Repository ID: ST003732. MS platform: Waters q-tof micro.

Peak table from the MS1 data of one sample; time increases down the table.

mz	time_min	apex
563.632	1.41	2.9e3
1181.803	1.41	1.4e3
582.391	1.41	3.9e3
863.597	1.41	2.4e3
301.185	1.42	2.8e3
864.095	1.42	2.0e3
647.369	1.42	1.7e3
545.409	1.42	3.0e3
654.390	1.43	1.9e3
653.387	1.44	6.0e3
669.364	1.46	1.5e3
428.374	1.47	5.9e3
338.343	1.50	1.8e3
348.290	1.53	1.8e3
326.306	1.53	3.8e3
104.107	1.55	1.4e3
256.262	1.56	1.9e3
436.356	1.56	3.6e3
338.345	1.56	1.8e3
430.387	1.58	2.6e3
550.385	1.59	2.5e3
430.392	1.59	2.5e3
363.178	1.59	1.4e3
425.285	1.60	3.5e3
198.184	1.60	1.6e3
362.304	1.61	3.2e3
422.266	1.61	2.1e3
147.117	1.61	1.7e3
149.132	1.61	1.5e3
211.170	1.61	3.7e3
266.150	1.61	3.2e3
109.102	1.61	2.8e3
198.186	1.61	1.5e3
250.178	1.61	1.2e4
175.149	1.61	1.1e4
431.384	1.61	9.7e3
193.159	1.61	7.5e3
209.153	1.61	3.3e3
210.185	1.61	2.8e3
191.144	1.61	2.6e3
121.102	1.61	1.4e3
221.175	1.62	7.0e3
266.172	1.62	6.2e3
226.179	1.62	3.7e3
163.149	1.62	3.4e3
95.086	1.62	2.5e3
430.365	1.62	1.8e3
133.101	1.62	1.6e3
244.190	1.62	1.6e3
426.284	1.62	1.6e3
131.086	1.62	1.5e3
173.133	1.62	6.2e3
237.149	1.62	6.1e3
406.293	1.62	2.3e3
283.282	1.62	1.6e3
220.167	1.62	2.0e3
209.178	1.62	1.8e3
81.069	1.62	1.4e3
282.279	1.63	7.8e3
482.323	1.63	2.9e3
369.384	1.64	3.8e3
425.288	1.65	2.6e3
251.181	1.70	1.6e3
430.363	1.71	1.8e3
362.303	1.71	2.7e3
226.180	1.71	2.2e3
198.185	1.71	2.1e3
133.102	1.71	1.6e3
210.183	1.71	1.5e3
426.284	1.71	1.4e3
431.384	1.72	7.3e3
508.376	1.72	6.4e3
244.191	1.72	3.8e3
266.152	1.72	3.0e3
176.152	1.72	1.5e3
408.308	1.72	7.4e3
221.175	1.72	7.3e3
193.159	1.72	6.1e3
181.159	1.72	5.2e3
266.171	1.72	5.2e3
163.148	1.72	5.0e3
211.170	1.72	2.7e3
222.180	1.72	2.5e3
209.153	1.72	1.8e3
250.178	1.72	9.5e3
237.149	1.72	6.4e3
227.164	1.72	2.2e3
175.148	1.73	7.5e3
109.101	1.73	1.7e3
220.168	1.73	1.7e3
95.086	1.73	1.7e3
510.390	1.79	3.9e3
104.107	1.79	1.9e3
511.391	1.80	1.4e3
384.382	1.84	2.9e3
591.448	1.89	2.6e3
301.213	1.91	1.7e3
328.322	1.98	1.7e3
971.571	2.05	1.6e3
284.294	2.08	1.5e3
